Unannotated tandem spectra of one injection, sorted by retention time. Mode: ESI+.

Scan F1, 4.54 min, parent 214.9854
(209.984, 10%), (205.989, 8%), (204.046, 8%), (204.027, 10%), (192.004, 9%), (191.970, 100%), (190.971, 12%), (186.991, 10%), (173.956, 19%), (172.974, 9%), (169.083, 9%), (165.002, 11%), (159.081, 12%), (158.933, 9%), (155.948, 7%), (151.971, 9%), (151.936, 12%), (150.969, 9%), (150.942, 10%), (149.944, 19%), (142.952, 19%), (132.955, 26%), (131.947, 5%), (131.003, 12%), (130.961, 9%), (128.985, 7%), (125.956, 11%)

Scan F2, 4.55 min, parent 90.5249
(88.071, 20%), (88.022, 49%), (87.085, 6%), (87.004, 100%), (82.999, 15%), (82.013, 12%), (79.018, 31%), (77.997, 11%)

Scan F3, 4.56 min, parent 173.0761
(173.080, 100%), (167.010, 4%), (161.060, 7%), (160.018, 13%), (159.953, 6%), (158.039, 9%), (157.122, 5%), (155.972, 6%), (155.031, 14%), (150.012, 21%), (149.941, 37%), (149.058, 15%), (137.964, 8%), (132.958, 6%), (132.887, 8%), (131.929, 26%), (130.989, 6%), (128.986, 6%), (128.046, 6%), (121.006, 11%), (119.000, 7%), (117.062, 10%)

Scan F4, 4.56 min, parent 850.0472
(850.055, 62%), (846.824, 7%), (846.304, 6%), (810.014, 9%), (808.993, 33%), (807.999, 100%), (807.872, 10%), (801.367, 6%), (723.407, 5%), (721.626, 6%), (710.882, 5%), (684.730, 10%), (675.975, 12%), (656.072, 7%), (613.359, 5%), (590.753, 5%), (580.411, 6%), (577.526, 6%), (566.538, 5%), (563.964, 13%), (552.950, 6%), (543.946, 7%), (514.178, 6%), (482.982, 5%), (470.030, 6%), (451.958, 10%), (412.966, 7%), (411.938, 5%), (407.122, 5%), (388.986, 8%), (376.765, 7%), (248.916, 16%), (236.955, 6%), (214.941, 6%), (167.943, 7%), (164.958, 6%)

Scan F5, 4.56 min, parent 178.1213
(178.120, 100%), (168.923, 7%), (159.999, 6%), (158.998, 6%), (151.112, 6%), (137.958, 9%), (134.968, 5%), (128.984, 4%), (116.987, 20%), (115.983, 6%), (105.045, 7%), (99.061, 7%), (98.977, 9%)

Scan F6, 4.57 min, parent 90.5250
(88.115, 6%), (88.021, 22%), (88.006, 11%), (87.915, 10%), (87.004, 100%), (79.016, 36%), (77.997, 11%)

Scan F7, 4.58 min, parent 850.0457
(850.048, 48%), (809.003, 28%), (808.000, 100%), (797.327, 6%), (789.995, 5%), (730.042, 7%), (724.354, 5%), (722.191, 5%), (720.944, 4%), (686.853, 7%), (676.007, 9%), (675.971, 10%), (655.972, 8%), (636.682, 4%), (601.116, 9%), (590.245, 5%), (567.880, 4%), (564.997, 5%), (563.995, 4%), (548.681, 4%), (543.964, 5%), (510.908, 4%), (449.956, 6%), (432.887, 6%), (430.054, 4%), (359.954, 5%), (339.084, 4%), (320.921, 7%), (319.927, 4%), (299.097, 9%), (257.935, 4%), (248.917, 6%), (234.962, 5%), (212.126, 5%), (183.954, 7%), (167.937, 4%)

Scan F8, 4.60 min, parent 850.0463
(850.053, 71%), (845.962, 6%), (810.013, 10%), (808.992, 30%), (807.998, 100%), (807.902, 8%), (803.468, 8%), (757.180, 6%), (744.335, 5%), (720.999, 7%), (701.467, 5%), (695.973, 7%), (684.147, 5%), (675.988, 6%), (623.289, 5%), (578.453, 6%), (577.797, 5%), (572.752, 7%), (545.254, 6%), (542.372, 5%), (513.820, 6%), (507.803, 5%), (498.874, 5%), (486.876, 5%), (466.465, 6%), (460.882, 6%), (428.146, 6%), (404.802, 6%), (379.362, 5%), (359.956, 6%), (357.105, 7%), (320.968, 5%), (264.058, 5%), (221.078, 11%), (212.915, 9%), (193.997, 7%)

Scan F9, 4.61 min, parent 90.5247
(88.022, 23%), (87.003, 100%), (82.994, 7%), (79.015, 24%), (77.999, 12%)

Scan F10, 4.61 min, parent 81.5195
(79.083, 3%), (79.016, 100%), (76.514, 8%)

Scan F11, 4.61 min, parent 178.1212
(178.120, 100%), (176.070, 12%), (161.068, 7%), (159.004, 14%), (155.976, 14%), (154.996, 7%), (133.102, 7%), (119.052, 22%), (116.983, 7%), (98.974, 16%), (91.052, 11%), (85.098, 11%)

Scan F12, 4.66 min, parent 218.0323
(212.996, 49%), (200.072, 89%), (195.938, 58%), (195.013, 51%), (194.943, 71%), (194.014, 36%), (193.965, 76%), (177.014, 47%), (176.082, 69%), (176.002, 42%), (175.064, 80%), (175.030, 42%), (174.090, 82%), (167.036, 29%), (162.010, 78%), (161.059, 71%), (158.993, 62%), (158.970, 56%), (158.014, 100%), (153.088, 56%), (151.940, 40%), (125.023, 53%), (119.058, 51%), (107.082, 51%), (95.048, 69%)

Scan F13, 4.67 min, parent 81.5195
(79.514, 10%), (79.125, 14%), (79.017, 100%), (76.515, 35%)

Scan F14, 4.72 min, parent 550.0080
(540.509, 20%), (539.500, 14%), (538.502, 10%), (531.510, 23%), (528.992, 10%), (528.488, 13%), (527.530, 12%), (527.491, 17%), (526.992, 100%), (526.941, 10%), (526.785, 11%), (526.498, 10%), (525.998, 10%), (510.496, 19%), (481.453, 11%), (471.487, 16%), (471.446, 11%), (470.254, 10%), (452.936, 12%), (431.435, 11%), (418.954, 10%), (416.491, 11%), (369.079, 10%), (346.391, 13%), (299.930, 12%), (292.982, 10%), (283.174, 11%), (270.276, 9%), (250.956, 11%), (244.991, 12%), (207.026, 15%), (204.968, 11%), (147.100, 11%), (115.958, 27%), (113.962, 11%), (98.993, 10%)

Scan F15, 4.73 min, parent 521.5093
(519.022, 9%), (518.920, 6%), (517.034, 6%), (516.509, 11%), (512.251, 8%), (509.999, 10%), (507.999, 10%), (507.496, 36%), (499.989, 6%), (498.995, 6%), (498.966, 7%), (498.492, 100%), (489.487, 16%), (474.949, 7%), (451.526, 6%), (442.474, 7%), (432.930, 7%), (419.987, 6%), (404.496, 7%), (403.455, 7%), (395.481, 6%), (386.469, 7%), (385.056, 7%), (346.422, 6%), (342.913, 6%), (329.668, 7%), (301.135, 7%), (299.031, 6%), (272.998, 6%), (240.991, 6%), (234.929, 8%), (225.011, 6%), (211.132, 8%), (178.018, 7%), (150.961, 7%), (110.071, 6%)

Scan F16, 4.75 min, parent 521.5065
(510.005, 9%), (508.056, 6%), (508.000, 6%), (507.497, 44%), (507.429, 7%), (507.374, 10%), (504.149, 6%), (503.942, 6%), (498.996, 10%), (498.493, 100%), (485.002, 8%), (482.913, 6%), (478.859, 6%), (473.960, 7%), (454.947, 6%), (451.108, 6%), (430.952, 9%), (429.933, 6%), (409.993, 9%), (404.910, 9%), (381.956, 9%), (375.010, 9%), (373.022, 8%), (364.983, 6%), (356.914, 6%), (349.387, 8%), (339.930, 6%), (283.091, 8%), (263.060, 6%), (256.956, 7%), (250.910, 6%), (245.006, 6%), (243.904, 6%), (175.985, 8%), (169.029, 6%), (80.937, 7%)

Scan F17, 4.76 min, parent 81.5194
(79.020, 100%), (77.914, 11%), (77.018, 25%), (76.514, 83%)

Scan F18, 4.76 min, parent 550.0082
(547.060, 8%), (542.440, 10%), (540.500, 9%), (539.007, 10%), (538.510, 9%), (536.981, 12%), (531.500, 35%), (528.493, 8%), (527.995, 12%), (527.502, 15%), (527.200, 9%), (526.992, 100%), (526.501, 28%), (525.927, 8%), (519.511, 15%), (514.944, 7%), (510.998, 8%), (509.486, 11%), (504.891, 7%), (453.962, 8%), (452.127, 9%), (432.935, 9%), (413.268, 7%), (398.057, 8%), (386.959, 11%), (370.956, 8%), (337.854, 11%), (326.730, 9%), (312.824, 10%), (300.155, 7%), (288.010, 8%), (280.960, 7%), (275.181, 7%), (153.001, 7%), (146.992, 9%), (115.963, 8%)

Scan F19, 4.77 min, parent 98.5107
(96.996, 41%), (96.009, 83%), (87.001, 69%), (82.989, 54%), (77.995, 100%)

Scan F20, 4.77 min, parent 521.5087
(510.004, 6%), (508.495, 5%), (508.001, 14%), (507.960, 9%), (507.532, 8%), (507.492, 29%), (499.023, 10%), (498.990, 16%), (498.493, 100%), (481.829, 6%), (477.928, 6%), (470.826, 6%), (470.777, 5%), (454.923, 6%), (451.501, 11%), (444.492, 7%), (442.498, 6%), (440.067, 5%), (424.916, 5%), (401.373, 6%), (395.481, 5%), (380.198, 6%), (346.874, 7%), (339.967, 8%), (331.010, 8%), (323.072, 6%), (320.911, 6%), (315.043, 5%), (313.000, 5%), (299.079, 6%), (296.019, 5%), (246.908, 8%), (236.949, 6%), (228.908, 6%), (210.964, 5%), (161.058, 6%)

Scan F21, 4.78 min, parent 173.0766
(173.075, 100%), (155.981, 8%), (154.091, 13%), (154.025, 7%), (152.050, 15%), (150.017, 13%), (149.940, 23%), (137.967, 14%), (133.005, 10%), (132.960, 9%), (132.052, 15%), (131.928, 56%), (125.979, 6%), (116.051, 14%), (101.985, 15%), (90.941, 5%), (84.953, 6%)

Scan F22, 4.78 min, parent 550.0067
(538.523, 16%), (532.867, 11%), (531.500, 28%), (528.951, 10%), (528.497, 12%), (527.498, 17%), (527.046, 15%), (526.987, 100%), (526.507, 71%), (515.137, 14%), (506.870, 10%), (488.655, 17%), (469.946, 10%), (454.080, 10%), (453.940, 9%), (443.875, 9%), (434.942, 9%), (395.473, 13%), (392.414, 19%), (334.924, 12%), (317.003, 12%), (301.930, 15%), (255.889, 10%), (229.131, 11%), (210.105, 11%), (192.062, 10%), (176.988, 10%), (174.936, 9%), (170.985, 13%), (140.997, 11%), (134.973, 11%), (133.968, 13%), (131.967, 9%), (115.958, 27%), (115.941, 11%), (95.009, 10%)

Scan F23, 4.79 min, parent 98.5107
(96.008, 68%), (95.032, 31%), (87.004, 100%), (82.996, 28%), (79.019, 51%)

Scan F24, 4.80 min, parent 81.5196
(79.094, 7%), (79.018, 100%), (76.515, 23%)

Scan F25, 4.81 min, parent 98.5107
(96.008, 100%), (87.000, 29%), (77.998, 34%), (77.000, 21%)

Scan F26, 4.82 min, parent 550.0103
(540.505, 11%), (538.504, 15%), (537.466, 12%), (532.004, 14%), (529.002, 13%), (527.980, 10%), (527.487, 16%), (526.994, 100%), (526.502, 34%), (525.996, 9%), (523.881, 9%), (519.508, 24%), (511.179, 12%), (507.989, 13%), (488.331, 12%), (484.941, 12%), (453.901, 9%), (426.853, 10%), (424.195, 14%), (419.057, 10%), (396.340, 14%), (379.998, 12%), (373.870, 10%), (351.033, 10%), (339.941, 10%), (324.938, 10%), (322.008, 9%), (308.930, 12%), (307.935, 12%), (235.905, 9%), (232.922, 9%), (212.912, 11%), (201.019, 15%), (161.002, 9%), (116.958, 9%), (115.959, 23%)

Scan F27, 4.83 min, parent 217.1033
(217.105, 100%), (195.054, 8%), (194.104, 12%), (192.996, 15%), (181.125, 9%), (176.968, 5%), (176.004, 13%), (174.983, 26%), (174.951, 11%), (173.983, 7%), (159.112, 8%), (156.977, 13%), (150.968, 9%), (142.952, 9%), (140.993, 11%), (139.997, 11%), (132.963, 18%), (122.031, 14%), (115.956, 5%), (80.946, 4%)

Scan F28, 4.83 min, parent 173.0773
(173.079, 100%), (161.945, 12%), (155.070, 11%), (149.942, 20%), (148.019, 14%), (130.993, 19%), (113.016, 10%), (90.944, 5%), (84.958, 11%), (80.051, 20%)

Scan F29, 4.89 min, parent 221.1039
(221.104, 100%), (212.094, 74%), (211.204, 7%), (211.128, 90%), (208.055, 11%), (206.959, 14%), (202.002, 7%), (197.977, 12%), (197.036, 10%), (195.085, 16%), (194.085, 26%), (193.073, 8%), (181.053, 9%), (178.966, 6%), (171.067, 8%), (164.917, 8%), (163.908, 9%), (162.092, 13%), (158.090, 13%), (156.138, 14%), (153.049, 10%), (150.871, 9%), (139.004, 9%), (136.973, 11%), (136.883, 11%), (130.996, 12%), (123.112, 10%), (102.105, 19%), (84.077, 10%)

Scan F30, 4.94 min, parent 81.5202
(79.017, 100%), (76.514, 5%)

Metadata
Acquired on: maXis
Run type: blank
Study: CalTech murine model autism study
Keywords: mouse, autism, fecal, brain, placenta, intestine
